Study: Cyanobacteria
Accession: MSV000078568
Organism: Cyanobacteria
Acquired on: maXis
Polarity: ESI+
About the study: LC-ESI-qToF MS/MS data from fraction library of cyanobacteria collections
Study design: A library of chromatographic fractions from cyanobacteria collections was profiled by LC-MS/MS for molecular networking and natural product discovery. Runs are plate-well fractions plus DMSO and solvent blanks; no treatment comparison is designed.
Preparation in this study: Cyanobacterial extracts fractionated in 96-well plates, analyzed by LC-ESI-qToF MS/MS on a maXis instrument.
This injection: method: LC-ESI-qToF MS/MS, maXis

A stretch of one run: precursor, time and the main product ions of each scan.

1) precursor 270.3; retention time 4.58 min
         m/z  rel. int. %
=========================
       109.1           10
       120.8           10
       133.0            8
       134.0            9
       144.1            9
       147.1            9
       223.8            8
       268.2           13
       268.3            9
       270.3          100
       270.3           16

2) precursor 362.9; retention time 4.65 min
         m/z  rel. int. %
=========================
       108.1            4
       127.0            3
       127.1            3
       135.7            3
       159.0           58
       206.4            4
       227.0          100
       228.0            5
       286.3           10
       360.2            3
       361.1            3
       361.2            3
       363.2            6
       363.3            3

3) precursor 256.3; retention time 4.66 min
         m/z  rel. int. %
=========================
       153.1            6
       166.2            6
       172.0            7
       179.0            6
       188.2            8
       224.1            7
       225.0            6
       238.2            5
       256.3          100
       256.3            8

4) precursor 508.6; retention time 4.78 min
         m/z  rel. int. %
=========================
       227.0            8
       243.3            5
       270.3            7
       278.6            5
       306.9            6
       356.3            4
       382.9            5
       430.9            5
       438.2            5
       478.1            4
       500.8            5
       506.0            5
       508.3            4
       508.6          100

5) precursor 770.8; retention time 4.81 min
         m/z  rel. int. %
=========================
       159.0           46
       227.0          100
       228.0           17
       311.2            9
       315.1            8
       362.9           14
       382.9            9
       383.1           11
       412.8            8
       430.9           27
       446.1            8
       498.9           26
       566.9           46
       634.9           12

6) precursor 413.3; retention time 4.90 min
         m/z  rel. int. %
=========================
       131.8            2
       189.0            2
       229.0            2
       290.4            2
       301.1            6
       302.1            3
       345.9            2
       371.2            2
       408.6            2
       410.3            2
       410.5           23
       411.3            4
       411.5           17
       413.3          100

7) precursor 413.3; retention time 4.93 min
         m/z  rel. int. %
=========================
       142.2            5
       154.1            4
       277.9            4
       301.1            5
       338.2            4
       343.1            4
       369.0            4
       410.5           27
       410.7            4
       411.3            8
       411.5           20
       413.3          100
       413.4            6
       413.4            4

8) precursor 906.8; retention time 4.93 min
         m/z  rel. int. %
=========================
       159.0           15
       227.0          100
       362.9           14
       498.9           12
       516.2           13
       575.3           36
       576.3           23
       634.9           22
       635.9           15
       661.3           20
       662.3           12
       770.9           17
       903.6           43
       904.6           20

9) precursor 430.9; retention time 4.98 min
         m/z  rel. int. %
=========================
        47.1            6
       135.0            7
       159.0           17
       184.9            6
       227.0          100
       228.0            6
       235.2            6
       252.9            6
       294.9           10
       362.9            7
       371.3            9
       391.3           10
       429.3           14
       431.3           11

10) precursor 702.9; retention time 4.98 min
         m/z  rel. int. %
=========================
       159.0           35
       217.1            8
       227.0          100
       294.9           16
       312.9            8
       362.9           48
       430.9           73
       431.9            9
       466.5            8
       498.9           17
       566.9           29
       642.6            9
       675.4            9
       702.9           10

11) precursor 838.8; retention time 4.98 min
         m/z  rel. int. %
=========================
       115.1           11
       118.5           13
       141.0           11
       159.0           10
       227.0          100
       294.9           28
       362.9           27
       430.9           40
       431.9           12
       498.9           16
       566.9           24
       634.9           19
       702.9           34
       770.9           10

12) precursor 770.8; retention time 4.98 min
         m/z  rel. int. %
=========================
       151.0            5
       159.0           27
       196.0            6
       227.0          100
       329.2            6
       362.9           13
       366.8            5
       430.9            8
       498.9           20
       566.9           15
       634.9           11
       680.8            7
       702.9            8
       768.5            6

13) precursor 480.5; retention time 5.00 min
         m/z  rel. int. %
=========================
       226.9            3
       232.2            3
       256.3            3
       339.1            2
       349.3            2
       415.3            3
       439.1            3
       462.5            2
       477.5            3
       478.2            5
       478.5            3
       480.2            4
       480.4            4
       480.5          100

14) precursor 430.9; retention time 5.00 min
         m/z  rel. int. %
=========================
       159.0           15
       160.0            8
       227.0          100
       228.0            7
       294.9           13
       295.1            7
       296.3            7
       311.3            7
       312.3           13
       320.3            7
       399.2            7
       429.3           10
       431.2            8
       431.3           13

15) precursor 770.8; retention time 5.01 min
         m/z  rel. int. %
=========================
       159.0           21
       173.0            9
       227.0          100
       288.0           11
       294.9           10
       336.9            8
       362.9           26
       430.9           30
       498.8            8
       498.9           35
       566.9           26
       634.9           15
       702.9           14
       767.5            8

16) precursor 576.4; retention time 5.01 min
         m/z  rel. int. %
=========================
       226.9           11
       252.9           10
       277.2           18
       301.2           11
       374.9            9
       430.9            9
       442.9           16
       510.8           11
       542.3            9
       572.4           13
       573.4            9
       574.4            9
       576.3           11
       576.4          100

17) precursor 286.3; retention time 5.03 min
         m/z  rel. int. %
=========================
       125.2            5
       140.0            4
       160.1            4
       177.2            5
       184.3            5
       203.0            6
       216.9            5
       220.1            4
       238.3            7
       247.1            7
       263.9            5
       284.3           38
       284.3           13
       286.3          100

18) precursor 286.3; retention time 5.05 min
         m/z  rel. int. %
=========================
       161.6            7
       202.9            6
       220.9            6
       240.2            6
       266.3            7
       284.3           23
       284.3            6
       286.3          100

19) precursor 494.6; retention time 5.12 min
         m/z  rel. int. %
=========================
       159.0            2
       227.0            8
       270.3            2
       288.9            2
       357.1            3
       362.2            1
       362.9            2
       425.1            3
       429.3            2
       492.5            4
       494.3            2
       494.4            4
       494.5            2
       494.6          100

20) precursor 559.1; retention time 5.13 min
         m/z  rel. int. %
=========================
       301.2           10
       358.1            9
       372.2           10
       457.9           11
       537.3           10
       544.3           10
       556.4            9
       557.1           24
       557.4           23
       557.5           16
       559.1          100
       559.4           17
       559.4           24
       559.5           41

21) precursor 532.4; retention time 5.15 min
         m/z  rel. int. %
=========================
       159.0           42
       227.0           44
       235.1           11
       262.9           12
       329.2           12
       362.9           13
       430.9           21
       495.3           13
       510.0           11
       529.4           12
       529.4           20
       530.4           20
       530.5           14
       532.4          100

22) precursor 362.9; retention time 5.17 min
         m/z  rel. int. %
=========================
        91.0            5
       159.0           74
       160.0            5
       218.2            5
       227.0          100
       228.0           10
       286.3           10
       317.1            5
       361.1            6
       361.2            7
       362.7            5
       363.2            6
       363.2            5
       363.2            6

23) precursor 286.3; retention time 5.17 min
         m/z  rel. int. %
=========================
        96.1            2
       145.8            2
       266.3            5
       284.3          100
       286.0            2
       286.1            2
       286.3           64

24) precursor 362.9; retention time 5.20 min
         m/z  rel. int. %
=========================
        91.0            6
       109.4            6
       159.0           37
       159.0            8
       160.0           13
       227.0          100
       261.1            6
       285.3            6
       286.3            6
       320.3            6
       337.8            6
       360.9            5
       361.2           10
       363.3           10

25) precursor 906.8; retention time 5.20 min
         m/z  rel. int. %
=========================
       159.0           24
       227.0          100
       348.9           12
       362.9           18
       430.9           14
       498.9           27
       567.9           15
       575.3           18
       661.3           20
       662.3           12
       702.9           15
       771.9           13
       903.6           31
       904.6           48

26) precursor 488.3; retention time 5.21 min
         m/z  rel. int. %
=========================
       210.1            9
       222.9           12
       226.9           14
       231.1           11
       242.3           11
       352.9            9
       374.9            9
       472.9            9
       485.8           11
       486.3            9
       486.4            9
       486.5           14
       486.8            9
       488.3          100

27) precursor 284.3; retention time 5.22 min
         m/z  rel. int. %
=========================
       266.3            1
       284.3          100

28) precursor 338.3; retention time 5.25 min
         m/z  rel. int. %
=========================
       114.1            6
       115.1            5
       115.1            5
       177.2           12
       207.2            5
       226.2            7
       258.3            7
       268.3            6
       280.3            6
       298.4            5
       303.3           11
       321.4           23
       322.4           15
       338.4          100

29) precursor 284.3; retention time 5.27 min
         m/z  rel. int. %
=========================
        97.1            1
       123.4            1
       130.1            1
       217.0            1
       220.9            1
       229.1            1
       236.9            1
       250.2            1
       260.1            1
       266.3            1
       282.3            2
       282.5            1
       284.2            1
       284.3          100

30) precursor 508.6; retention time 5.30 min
         m/z  rel. int. %
=========================
       226.9            3
       306.9            2
       307.6            1
       370.9            1
       371.2            3
       420.8            1
       442.0            1
       471.1            1
       492.6            2
       492.8            2
       505.8            2
       506.6            4
       508.5            1
       508.6          100
